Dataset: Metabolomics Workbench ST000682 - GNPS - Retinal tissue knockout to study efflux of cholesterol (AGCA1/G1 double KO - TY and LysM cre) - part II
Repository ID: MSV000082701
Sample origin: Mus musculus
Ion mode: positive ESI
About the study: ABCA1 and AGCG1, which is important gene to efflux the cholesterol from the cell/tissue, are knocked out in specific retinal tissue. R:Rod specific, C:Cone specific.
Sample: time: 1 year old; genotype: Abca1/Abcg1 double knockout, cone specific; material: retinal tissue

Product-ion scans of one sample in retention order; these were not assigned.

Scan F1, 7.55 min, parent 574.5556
#;m/z;Abund
1;149.0231;19
2;205.0871;5
3;250.2540;5
4;262.2538;50
5;279.1599;14
6;280.2654;8
7;301.1424;2
8;391.2874;13
9;413.2665;41
10;478.3911;8
11;556.5408;4
12;556.5646;2
13;572.7349;2
14;574.5545;100

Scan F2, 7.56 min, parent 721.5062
#;m/z;Abund
1;59.0631;8
2;383.1420;1
3;439.2054;4
4;495.2672;13
5;551.3298;12
6;580.5356;1
7;607.3932;12
8;663.4561;13
9;719.2097;2
10;721.5066;100

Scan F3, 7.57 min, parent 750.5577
#;m/z;Abund
1;88.1129;11
2;683.4982;1
3;685.4385;5
4;721.5089;19
5;726.5428;6
6;748.1658;1
7;750.5578;100

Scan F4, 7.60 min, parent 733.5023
#;m/z;Abund
1;71.0626;3
2;314.2758;3
3;341.2961;2
4;394.2992;2
5;565.5574;100
6;579.5389;22
7;592.5747;11
8;663.4550;3
9;665.4669;6
10;665.5082;3
11;685.4373;40
12;694.5491;3
13;706.5762;72
14;733.5023;9

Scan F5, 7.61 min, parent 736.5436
#;m/z;Abund
1;74.0990;7
2;184.0732;9
3;340.2953;5
4;341.2931;5
5;565.5563;100
6;579.5385;23
7;592.5773;28
8;665.4573;6
9;665.5007;4
10;685.4379;39
11;694.5270;7
12;706.5737;90
13;733.5179;20
14;733.5840;50

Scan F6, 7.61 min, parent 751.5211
#;m/z;Abund
1;88.1130;54
2;89.1168;10
3;184.0743;8
4;565.5540;65
5;579.5403;14
6;592.5794;17
7;663.4565;7
8;665.4559;4
9;665.4944;4
10;685.4343;30
11;706.5699;61
12;733.5203;14
13;733.5859;30
14;736.5607;100

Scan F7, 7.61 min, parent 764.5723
#;m/z;Abund
1;102.1286;7
2;184.0731;5
3;565.5572;6
4;579.5345;7
5;623.5096;3
6;663.4575;5
7;685.4385;3
8;706.5786;7
9;733.5833;4
10;736.5594;13
11;751.5647;100

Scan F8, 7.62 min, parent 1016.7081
#;m/z;Abund
1;184.0736;25
2;786.5991;2
3;788.6157;22
4;813.6082;5
5;813.6854;100
6;844.6825;32
7;1016.7194;73

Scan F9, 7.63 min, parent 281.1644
#;m/z;Abund
1;121.0290;4
2;122.0322;4
3;123.0337;5
4;149.0228;59
5;150.0266;87
6;151.0283;100
7;206.0878;5
8;207.0894;10
9;281.1642;10

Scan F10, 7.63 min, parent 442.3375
#;m/z;Abund
1;59.0506;3
2;121.0243;2
3;149.0228;51
4;150.0256;67
5;151.0281;100
6;175.1325;3
7;205.0873;4
8;206.0888;5
9;207.0894;7
10;281.1423;2
11;281.1676;8
12;281.2077;2
13;425.3133;6

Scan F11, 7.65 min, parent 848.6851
#;m/z;Abund
1;184.0732;12
2;651.5358;13
3;652.5999;15
4;750.5791;3
5;776.5943;26
6;790.6329;81
7;792.5503;11
8;809.6495;12
9;834.5952;14
10;835.6651;100

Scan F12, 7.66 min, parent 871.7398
#;m/z;Abund
1;184.0730;21
2;651.5348;22
3;652.6067;6
4;776.5860;7
5;790.6283;100
6;792.5568;9
7;809.6411;3
8;809.6713;3
9;813.6747;35
10;834.6239;5
11;835.6574;59
12;848.6108;8
13;848.6677;30
14;866.6656;67

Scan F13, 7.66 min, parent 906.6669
#;m/z;Abund
1;184.0741;16
2;651.5301;27
3;776.5956;11
4;790.6318;100
5;792.5609;19
6;813.6857;52
7;835.6680;46
8;848.6381;36
9;848.7052;7
10;866.5929;5
11;866.6583;85
12;871.6241;8
13;871.7169;14
14;906.6802;7

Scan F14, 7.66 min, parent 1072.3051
#;m/z;Abund
1;184.0742;12
2;371.1017;10
3;651.5351;48
4;790.6359;100
5;792.5541;29
6;813.6873;69
7;835.6692;47
8;848.6238;43
9;848.6690;27
10;866.6466;39
11;866.6819;35
12;871.5826;15
13;906.6871;15
14;1072.3057;47

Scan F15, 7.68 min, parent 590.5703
#;m/z;Abund
1;195.1222;17
2;264.2676;37
3;282.2799;13
4;292.2989;6
5;301.1419;15
6;302.1443;15
7;310.3118;8
8;544.5422;10
9;562.5567;100
10;565.5644;29
11;580.2936;5
12;580.5529;18
13;587.5485;51
14;590.5615;60

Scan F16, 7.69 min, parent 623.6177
#;m/z;Abund
1;59.0636;17
2;195.1210;15
3;264.2694;28
4;301.1411;22
5;562.5540;63
6;565.5660;37
7;580.5400;17
8;580.5758;15
9;587.5527;47
10;590.5587;100
11;594.5747;13
12;612.5629;11
13;612.5965;40
14;623.6087;49

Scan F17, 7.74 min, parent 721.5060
#;m/z;Abund
1;59.0634;9
2;313.2736;9
3;341.3066;24
4;359.2598;5
5;363.2904;8
6;413.2680;9
7;580.5374;6
8;601.5252;11
9;619.5287;4
10;625.5198;5
11;636.5583;13
12;643.5315;9
13;660.5563;27
14;721.5074;100

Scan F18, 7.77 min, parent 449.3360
#;m/z;Abund
1;59.0633;40
2;149.0239;100
3;167.0338;8
4;279.1585;6
5;391.2831;21
6;449.3405;15

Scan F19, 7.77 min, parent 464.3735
#;m/z;Abund
1;74.0973;15
2;149.0232;100
3;167.0353;7
4;207.0641;3
5;279.1593;11
6;366.2549;3
7;366.2703;2
8;391.2841;37
9;449.2838;2
10;449.3390;66

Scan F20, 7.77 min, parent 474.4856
#;m/z;Abund
1;59.0630;8
2;89.0594;3
3;107.0739;13
4;149.0231;89
5;167.0367;9
6;275.2607;4
7;279.1582;18
8;289.2747;4
9;391.2862;60
10;449.3387;100
11;464.3759;3
12;464.4261;7
13;464.4960;15
14;474.4882;17

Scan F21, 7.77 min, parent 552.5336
#;m/z;Abund
1;149.0235;22
2;264.2688;100
3;279.1600;10
4;282.2755;31
5;366.2616;7
6;391.2872;41
7;449.3380;63
8;464.2462;6
9;464.3838;8
10;464.4861;5
11;474.4817;14
12;534.5277;52
13;535.5374;6
14;552.5306;79

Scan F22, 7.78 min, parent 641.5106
#;m/z;Abund
1;59.0627;4
2;149.0264;6
3;264.2675;100
4;279.1604;5
5;282.2805;31
6;391.2852;26
7;449.3405;33
8;474.5003;5
9;534.5273;45
10;535.5269;4
11;552.3365;4
12;552.5342;79
13;552.6411;10
14;641.5168;66

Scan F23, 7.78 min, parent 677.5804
#;m/z;Abund
1;264.2696;39
2;282.2828;14
3;391.2888;13
4;449.3360;22
5;534.5245;29
6;552.5320;59
7;579.5346;10
8;641.5132;91
9;641.5834;9
10;665.5110;100
11;665.5579;10
12;665.6093;8
13;665.6597;9
14;677.5747;8

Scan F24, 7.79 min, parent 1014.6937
#;m/z;Abund
1;184.0733;19
2;391.2824;3
3;607.5654;42
4;641.5153;5
5;665.5197;6
6;686.4398;3
7;748.5338;3
8;748.5903;33
9;831.6340;3
10;842.5723;3
11;842.6689;100
12;955.6373;3
13;1014.6968;50

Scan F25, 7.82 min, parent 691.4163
#;m/z;Abund
1;301.1420;11
2;313.2751;5
3;339.2938;5
4;363.2908;5
5;385.2729;44
6;413.2643;30
7;551.5114;5
8;589.6154;3
9;591.4959;100
10;627.5323;6
11;642.5472;16
12;645.5476;6
13;662.5734;9
14;691.4153;9

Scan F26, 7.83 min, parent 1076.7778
#;m/z;Abund
1;184.0738;5
2;857.6483;13
3;981.6410;16
4;1018.7272;100
5;1040.7128;58
6;1076.7827;37

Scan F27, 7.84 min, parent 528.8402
#;m/z;Abund
1;124.9976;6
2;163.0141;4
3;175.1332;10
4;227.0582;4
5;302.1355;14
6;367.1939;100
7;367.2479;4
8;367.2711;32
9;367.2993;4
10;384.2778;32
11;384.2994;8
12;384.3362;57
13;507.3399;18
14;507.3645;12

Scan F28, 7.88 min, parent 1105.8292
#;m/z;Abund
1;184.0735;5
2;413.2650;19
3;591.4960;9
4;833.7126;73
5;981.7679;12
6;1018.7261;100
7;1105.8275;6

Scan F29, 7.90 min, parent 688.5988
#;m/z;Abund
1;311.2378;4
2;312.2411;5
3;313.2441;3
4;341.3056;28
5;342.3090;49
6;343.3119;27
7;385.2761;4
8;386.2781;9
9;387.2823;7
10;576.5717;9
11;652.5398;4
12;652.6367;100
13;653.5587;18
14;671.5517;22

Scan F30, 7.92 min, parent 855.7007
#;m/z;Abund
1;640.6021;3
2;658.5189;1
3;672.6268;9
4;688.5790;2
5;691.5247;1
6;756.5020;3
7;764.5959;6
8;796.6183;14
9;798.5360;1
10;799.5448;14
11;801.5605;3
12;801.6825;35
13;823.6619;33
14;855.6934;100
